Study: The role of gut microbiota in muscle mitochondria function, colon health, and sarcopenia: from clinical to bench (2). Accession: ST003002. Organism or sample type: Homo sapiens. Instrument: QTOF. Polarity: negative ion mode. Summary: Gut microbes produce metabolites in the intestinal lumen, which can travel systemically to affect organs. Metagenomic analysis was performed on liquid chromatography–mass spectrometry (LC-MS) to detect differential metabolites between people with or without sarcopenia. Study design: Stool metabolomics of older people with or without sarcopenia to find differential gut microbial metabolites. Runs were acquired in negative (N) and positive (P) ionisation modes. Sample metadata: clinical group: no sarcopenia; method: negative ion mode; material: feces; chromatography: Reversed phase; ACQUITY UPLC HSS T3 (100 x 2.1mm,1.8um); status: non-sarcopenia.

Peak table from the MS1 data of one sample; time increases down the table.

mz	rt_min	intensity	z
249.111	5.77	2.7e2	-
443.173	5.78	5.7e2	-
331.247	5.79	3.5e2	-
278.153	5.80	2.9e2	-
417.321	5.81	3.3e2	-
218.876	5.81	2.9e2	-
173.013	5.82	3.9e2	-
253.826	5.82	3.8e2	-
281.248	5.82	3.2e2	-
255.159	5.84	3.8e2	-
315.127	5.84	2.9e2	-
411.105	5.85	7.5e2	-
335.086	5.85	6.8e2	-
461.912	5.86	7.3e2	-
463.910	5.86	6.7e2	-
470.274	5.86	6.5e2	-
555.188	5.86	4.7e2	-
364.067	5.86	3.7e2	-
222.834	5.87	3.5e2	-
514.284	5.87	2.8e2	-
455.206	5.88	8.2e2	-
520.908	5.88	2.6e2	-
616.046	5.89	1.0e3	-
618.045	5.89	9.6e2	-
553.173	5.89	9.3e2	-
210.949	5.89	8.8e2	-
520.325	5.89	3.7e2	-
610.357	5.90	4.3e2	-
607.311	5.90	3.2e2	-
393.194	5.90	2.6e2	-
194.956	5.92	4.1e2	-
257.175	5.92	4.7e2	-
211.947	5.93	6.4e2	-
392.228	5.93	2.7e2	-
605.295	5.94	5.7e2	-
417.321	5.94	3.3e2	-
254.948	5.94	3.1e2	-
170.885	5.95	4.7e2	-
311.998	5.95	4.1e2	-
173.118	5.95	2.7e2	-
513.287	5.96	3.5e2	-
197.930	5.96	3.4e2	-
567.298	5.96	3.2e2	-
211.000	5.96	2.8e2	-
119.037	5.97	3.2e2	-
103.977	5.97	3.7e2	-
364.197	5.98	8.4e2	-
402.143	5.98	5.6e2	-
364.938	5.98	3.4e2	-
283.191	5.99	7.9e2	-
427.178	5.99	5.2e2	-
186.121	5.99	3.8e2	-
553.330	5.99	3.5e2	-
339.180	6.00	2.5e2	-
173.013	6.01	3.6e2	-
393.194	6.01	3.0e2	-
437.252	6.02	3.9e2	-
222.829	6.02	3.6e2	-
158.847	6.03	3.4e2	-
327.217	6.03	3.0e2	-
309.170	6.04	8.5e2	-
314.118	6.05	8.9e2	-
327.112	6.05	6.6e2	-
367.224	6.05	3.9e2	-
481.277	6.05	3.8e2	-
348.059	6.05	3.4e2	-
349.092	6.06	6.5e2	-
393.979	6.06	5.6e2	-
365.058	6.06	4.9e2	-
303.068	6.06	4.5e2	-
358.003	6.06	4.0e2	-
183.140	6.06	3.5e2	-
316.134	6.07	6.5e2	-
407.279	6.08	4.1e2	-
269.136	6.08	3.6e2	-
405.263	6.09	4.1e2	-
471.286	6.10	5.0e2	-
194.956	6.10	3.5e2	-
498.289	6.11	4.5e2	-
177.845	6.12	3.2e2	-
218.876	6.12	3.4e2	-
371.115	6.12	2.7e2	-
315.127	6.13	7.1e2	-
325.199	6.13	6.8e2	-
414.084	6.13	6.7e2	-
216.880	6.13	4.9e2	-
450.060	6.13	4.0e2	-
448.062	6.13	3.7e2	-
520.909	6.13	2.5e2	-
166.865	6.14	3.7e2	-
493.314	6.14	3.0e2	-
172.884	6.14	2.6e2	-
245.895	6.15	5.6e2	-
171.102	6.15	3.9e2	-
217.850	6.15	3.3e2	-
315.628	6.16	4.1e2	-
253.827	6.16	3.2e2	-
143.991	6.16	2.8e2	-
367.224	6.17	9.1e2	-
488.239	6.17	5.4e2	-
